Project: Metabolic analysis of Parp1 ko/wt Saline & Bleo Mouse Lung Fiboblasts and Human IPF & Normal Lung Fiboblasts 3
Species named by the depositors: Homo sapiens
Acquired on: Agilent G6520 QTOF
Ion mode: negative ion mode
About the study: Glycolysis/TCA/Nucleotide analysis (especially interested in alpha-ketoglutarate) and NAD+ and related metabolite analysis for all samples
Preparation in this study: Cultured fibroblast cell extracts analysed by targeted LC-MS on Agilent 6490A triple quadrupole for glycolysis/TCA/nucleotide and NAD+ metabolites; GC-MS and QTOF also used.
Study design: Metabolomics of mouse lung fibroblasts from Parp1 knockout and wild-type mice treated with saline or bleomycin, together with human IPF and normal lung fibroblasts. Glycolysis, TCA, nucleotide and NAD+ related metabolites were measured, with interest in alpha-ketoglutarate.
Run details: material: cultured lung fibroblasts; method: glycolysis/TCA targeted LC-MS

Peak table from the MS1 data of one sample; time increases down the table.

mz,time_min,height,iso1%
257.817,25.16,6.0e2,-
234.924,25.18,9.4e2,-
136.892,25.18,7.7e2,-
171.139,25.18,5.3e2,-
487.282,25.19,6.7e2,-
177.039,25.19,6.4e2,-
1080.008,25.21,7.6e2,-
305.020,25.21,7.2e2,-
581.956,25.23,9.0e2,-
241.217,25.23,6.8e2,-
223.020,25.24,5.3e2,-
121.033,25.24,5.3e2,-
364.888,25.26,8.9e2,-
171.103,25.26,5.5e2,-
211.930,25.28,6.2e2,-
253.020,25.31,6.8e2,-
257.819,25.31,6.1e2,-
157.122,25.33,1.1e3,-
256.235,25.33,9.2e2,-
984.007,25.34,9.8e2,-
255.821,25.36,6.4e2,-
223.018,25.38,5.8e2,-
171.138,25.38,5.8e2,-
214.912,25.38,5.4e2,-
194.907,25.39,1.2e3,-
263.053,25.41,7.1e2,-
94.981,25.41,5.8e2,-
325.020,25.43,9.6e2,-
248.044,25.46,8.6e2,-
1005.959,25.46,7.1e2,-
339.033,25.48,5.4e2,-
197.808,25.48,5.2e2,-
248.042,25.49,9.2e2,-
332.916,25.49,6.0e2,-
160.840,25.49,5.8e2,-
192.955,25.51,5.8e2,-
989.001,25.53,5.1e2,-
274.048,25.54,6.3e2,-
284.267,25.54,6.3e2,-
171.102,25.56,6.1e2,-
1008.002,25.58,6.4e2,-
186.972,25.58,6.3e2,-
487.282,25.58,6.2e2,-
270.938,25.58,5.3e2,-
310.898,25.59,8.3e2,-
143.107,25.59,7.7e2,-
366.885,25.61,5.2e2,-
171.136,25.63,6.2e2,-
208.072,25.66,8.8e2,-
177.041,25.69,5.6e2,-
208.069,25.71,9.1e2,-
1010.020,25.71,6.6e2,-
285.049,25.74,5.5e2,-
115.073,25.76,6.5e2,-
209.067,25.76,5.6e2,-
121.030,25.76,5.3e2,-
248.969,25.78,1.3e3,-
325.017,25.78,8.8e2,-
909.057,25.78,6.2e2,-
1177.234,25.81,5.4e2,-
423.091,25.81,5.4e2,-
305.017,25.81,5.3e2,-
982.298,25.83,8.2e2,-
299.005,25.83,7.8e2,-
984.005,25.84,1.1e3,-
1063.014,25.84,6.7e2,-
978.975,25.84,6.3e2,-
939.996,25.86,6.3e2,-
214.913,25.88,6.6e2,-
177.037,25.88,6.1e2,-
287.912,25.93,6.0e2,-
186.973,25.94,6.1e2,-
312.906,25.96,9.3e2,-
332.914,25.96,5.5e2,-
364.887,25.98,8.7e2,-
263.052,25.98,8.2e2,-
121.029,26.03,7.7e2,-
193.053,26.06,1.2e3,-
257.925,26.09,6.9e2,-
157.122,26.11,1.3e3,-
248.968,26.14,1.2e3,-
241.218,26.14,5.1e2,-
156.945,26.16,1.2e3,-
305.022,26.19,6.5e2,-
285.044,26.21,5.3e2,-
1063.019,26.23,8.2e2,-
263.056,26.23,7.2e2,-
177.039,26.23,5.3e2,-
292.892,26.24,1.1e3,-
1007.996,26.28,6.6e2,-
160.839,26.28,5.3e2,-
208.070,26.29,9.4e2,-
336.899,26.29,7.3e2,-
487.283,26.29,6.6e2,-
195.032,26.29,6.4e2,-
366.883,26.29,6.3e2,-
115.074,26.29,5.5e2,-
306.074,26.31,5.2e2,-
330.915,26.33,1.1e3,-
263.051,26.33,9.3e2,-
364.886,26.33,7.8e2,-
284.269,26.33,6.8e2,-
305.020,26.34,5.5e2,-
312.905,26.36,9.8e2,-
958.237,26.36,5.2e2,-
581.954,26.38,6.3e2,-
241.214,26.38,6.0e2,-
984.010,26.39,1.0e3,-
325.019,26.39,8.0e2,-
157.122,26.43,1.2e3,-
227.201,26.43,5.9e2,-
256.232,26.44,9.8e2,-
263.055,26.44,9.2e2,-
339.033,26.48,5.3e2,-
274.049,26.49,6.2e2,-
882.022,26.53,7.3e2,-
332.912,26.53,6.0e2,-
958.246,26.53,5.4e2,-
984.015,26.54,9.3e2,-
299.003,26.54,5.4e2,-
856.978,26.56,7.4e2,-
1032.011,26.56,5.8e2,-
487.278,26.59,9.4e2,-
94.979,26.59,5.8e2,-
248.043,26.61,1.0e3,-
284.269,26.63,6.7e2,-
330.921,26.63,5.6e2,-
287.910,26.64,6.2e2,-
271.087,26.64,6.1e2,-
174.056,26.64,5.8e2,-
176.042,26.66,1.2e3,-
285.047,26.66,8.0e2,-
253.017,26.66,6.5e2,-
186.971,26.68,7.8e2,-
316.059,26.68,5.6e2,-
263.056,26.69,9.7e2,-
160.841,26.69,7.0e2,-
195.811,26.69,6.9e2,-
209.066,26.69,6.7e2,-
336.901,26.69,5.1e2,-
195.808,26.71,9.3e2,-
345.085,26.71,6.5e2,-
171.101,26.71,6.4e2,-
209.933,26.73,1.3e3,-
162.837,26.73,5.8e2,-
246.014,26.73,5.2e2,-
1005.970,26.74,9.4e2,-
233.924,26.76,1.3e3,-
982.281,26.76,9.0e2,-
709.939,26.76,5.3e2,-
212.929,26.79,6.7e2,-
221.841,26.81,7.3e2,-
121.034,26.81,6.0e2,-
121.029,26.83,6.7e2,-
1007.998,26.83,6.3e2,-
940.011,26.83,5.9e2,-
263.051,26.86,8.7e2,-
274.054,26.86,5.3e2,-
470.254,26.89,1.1e3,-
248.043,26.89,9.9e2,-
581.955,26.89,6.8e2,-
287.907,26.89,5.8e2,-
444.241,26.91,7.6e2,-
488.279,26.93,8.4e2,-
191.021,26.93,7.1e2,-
662.365,26.93,5.9e2,-
285.047,26.94,6.9e2,-
219.845,26.96,1.1e3,-
513.296,26.96,9.3e2,-
663.347,26.96,8.6e2,-
529.287,26.96,8.3e2,-
177.039,26.96,7.7e2,-
503.269,26.98,8.2e2,-
121.033,26.98,7.4e2,-
173.078,26.98,6.0e2,-
497.285,26.98,6.0e2,-
345.091,26.98,5.9e2,-
116.927,26.98,5.9e2,-
262.061,26.98,5.4e2,-
909.052,26.98,5.3e2,-
171.138,26.99,8.9e2,-
501.266,26.99,6.7e2,-
236.177,26.99,5.3e2,-
433.289,27.01,1.0e3,-
171.135,27.01,7.7e2,-
472.247,27.01,7.3e2,-
199.166,27.01,6.9e2,-
305.020,27.01,6.7e2,-
312.902,27.01,5.4e2,-
460.233,27.01,5.2e2,-
661.371,27.03,9.2e2,-
309.175,27.03,8.2e2,-
1010.022,27.03,6.8e2,-
271.224,27.03,6.6e2,-
259.816,27.03,6.0e2,-
380.979,27.03,5.7e2,-
316.060,27.03,5.4e2,-
449.287,27.03,5.3e2,-
581.951,27.04,6.9e2,-
416.265,27.04,6.5e2,-
728.995,27.04,5.2e2,-
489.285,27.06,1.0e3,-
693.970,27.06,6.0e2,-
271.157,27.08,1.2e3,-
208.071,27.08,1.2e3,-
489.277,27.08,1.1e3,-
503.276,27.08,9.9e2,-
234.924,27.08,6.4e2,-
447.264,27.08,6.3e2,-
664.341,27.08,5.3e2,-
197.806,27.09,9.8e2,-
195.811,27.09,7.3e2,-
223.020,27.09,5.2e2,-
444.239,27.11,8.2e2,-
112.987,27.11,7.5e2,-
984.005,27.13,1.1e3,-
388.128,27.13,6.6e2,-
607.381,27.13,6.5e2,-
191.016,27.13,6.0e2,-
223.022,27.13,5.8e2,-
255.821,27.14,1.3e3,-
351.218,27.14,9.8e2,-
116.971,27.14,8.9e2,-
665.330,27.14,5.8e2,-
581.366,27.14,5.6e2,-
909.054,27.14,5.6e2,-
446.239,27.14,5.5e2,-
284.266,27.16,1.1e3,-
1007.996,27.16,7.4e2,-
284.266,27.18,9.5e2,-
437.268,27.18,7.0e2,-
195.032,27.18,6.1e2,-
485.133,27.18,5.9e2,-
635.355,27.21,8.2e2,-
234.921,27.21,8.0e2,-
503.269,27.21,7.8e2,-
351.225,27.21,7.7e2,-
515.284,27.23,9.8e2,30
664.329,27.23,5.7e2,-
309.173,27.26,7.0e2,-
211.064,27.26,6.4e2,-
249.158,27.28,8.1e2,-
129.090,27.28,7.6e2,-
271.086,27.28,7.1e2,-
191.021,27.28,6.5e2,-
637.344,27.28,5.9e2,-
195.809,27.28,5.5e2,-
299.002,27.29,7.3e2,-
339.031,27.31,8.2e2,-
725.524,27.31,6.1e2,-
461.288,27.31,6.0e2,-
195.035,27.33,6.3e2,-
673.475,27.34,9.2e2,-
236.178,27.34,8.5e2,-
513.294,27.34,6.8e2,-
502.248,27.34,5.3e2,-
316.059,27.36,5.5e2,-
177.042,27.38,9.5e2,-
299.007,27.38,6.0e2,-
312.904,27.38,5.2e2,-
325.015,27.39,1.0e3,-
209.934,27.39,7.7e2,-
723.493,27.39,6.7e2,-
225.081,27.43,6.8e2,-
121.034,27.43,6.1e2,-
647.457,27.43,5.8e2,-
1079.997,27.43,5.3e2,-
255.822,27.44,9.5e2,-
292.890,27.44,6.4e2,-
719.473,27.44,5.7e2,-
310.902,27.44,5.3e2,-
984.002,27.46,1.2e3,-
581.951,27.46,9.7e2,-
695.465,27.46,9.1e2,47
423.090,27.46,8.7e2,-
174.059,27.46,8.0e2,-
671.462,27.48,1.1e3,47
192.067,27.48,8.1e2,-
223.019,27.48,7.8e2,-
276.050,27.48,5.9e2,-
722.491,27.48,5.8e2,-
271.083,27.49,7.2e2,-
297.151,27.51,8.7e2,-
674.483,27.51,5.8e2,-
697.472,27.51,5.5e2,-
364.888,27.53,7.1e2,-
176.985,27.53,6.7e2,-
186.974,27.54,5.1e2,-
646.451,27.56,8.4e2,-
171.102,27.58,9.1e2,-
994.031,27.58,5.5e2,-
195.035,27.59,5.4e2,-
209.067,27.61,6.2e2,-
316.062,27.61,5.5e2,-
156.945,27.63,6.3e2,-
211.065,27.63,5.6e2,-
269.245,27.64,6.8e2,-
195.903,27.64,5.6e2,-
274.052,27.66,1.1e3,-
174.061,27.66,5.9e2,-
177.036,27.68,8.4e2,-
721.485,27.68,8.2e2,-
250.981,27.68,5.3e2,-
968.987,27.68,5.2e2,-
1034.991,27.69,1.2e3,-
388.130,27.69,5.3e2,-
517.270,27.69,5.2e2,-
209.932,27.71,7.8e2,-
693.971,27.71,7.1e2,-
747.510,27.71,7.0e2,-
249.161,27.71,5.2e2,-
279.231,27.71,5.1e2,-
263.055,27.73,1.0e3,-
121.031,27.74,9.5e2,-
151.053,27.74,6.8e2,-
285.045,27.74,6.7e2,-
766.518,27.74,6.3e2,-
757.975,27.74,5.6e2,-
437.109,27.74,5.5e2,-
897.015,27.74,5.1e2,-
299.001,27.76,7.3e2,-
1010.020,27.76,6.2e2,-
132.899,27.78,6.8e2,-
116.970,27.79,1.1e3,-
982.281,27.79,1.1e3,-
305.020,27.79,8.1e2,-
156.946,27.79,6.7e2,-
792.556,27.79,5.4e2,-
958.244,27.81,8.1e2,-
269.243,27.81,6.4e2,-
176.894,27.81,5.4e2,-
768.529,27.83,9.4e2,-
286.097,27.83,5.4e2,-
257.819,27.84,9.0e2,-
174.988,27.84,7.0e2,-
219.844,27.84,6.5e2,-
211.063,27.84,6.3e2,-
171.100,27.86,9.8e2,-
223.019,27.86,7.2e2,-
276.048,27.86,5.2e2,-
171.135,27.89,1.1e3,-
339.027,27.89,8.3e2,-
129.092,27.89,6.1e2,-
661.367,27.89,5.2e2,-
723.499,27.91,8.9e2,-
249.158,27.91,6.7e2,-
254.219,27.91,5.1e2,-
174.060,27.93,6.1e2,-
794.551,27.94,6.3e2,49
137.891,27.94,5.7e2,-
489.276,27.96,5.7e2,-
1008.005,27.98,8.3e2,-
151.050,27.98,5.8e2,-
174.057,27.98,5.5e2,-
1005.970,27.99,9.1e2,-
357.928,27.99,5.4e2,-
305.023,28.01,8.0e2,-
999.023,28.01,5.7e2,-
770.529,28.01,5.4e2,-
209.069,28.03,8.2e2,-
347.010,28.03,7.4e2,-
316.059,28.03,6.3e2,-
882.021,28.04,6.4e2,-
234.924,28.04,5.4e2,-
722.503,28.06,5.6e2,-
347.085,28.06,5.6e2,-
116.075,28.06,5.3e2,-
327.016,28.06,5.2e2,-
129.090,28.08,7.5e2,-
339.029,28.08,6.4e2,-
174.989,28.09,1.0e3,-
281.249,28.09,8.5e2,-
130.089,28.09,6.8e2,-
387.021,28.09,6.1e2,-
219.844,28.09,5.5e2,-
176.987,28.09,5.3e2,-
250.979,28.11,7.6e2,-
792.570,28.11,7.4e2,42
242.217,28.11,7.4e2,-
279.161,28.11,7.0e2,-
151.055,28.13,1.2e3,-
177.038,28.13,7.8e2,-
309.174,28.13,7.8e2,-
325.017,28.14,1.2e3,-
265.147,28.14,1.0e3,-
121.033,28.14,9.3e2,-
223.023,28.14,8.3e2,-
299.003,28.14,8.2e2,-
250.040,28.14,6.5e2,-
727.539,28.14,5.5e2,-
305.017,28.16,1.0e3,-
195.033,28.16,7.2e2,-
223.018,28.16,6.8e2,-
236.177,28.16,5.9e2,-
287.911,28.16,5.9e2,-
661.373,28.16,5.3e2,-
450.103,28.18,5.1e2,-
233.924,28.18,5.1e2,-
281.248,28.19,1.0e3,-
199.169,28.19,7.5e2,-
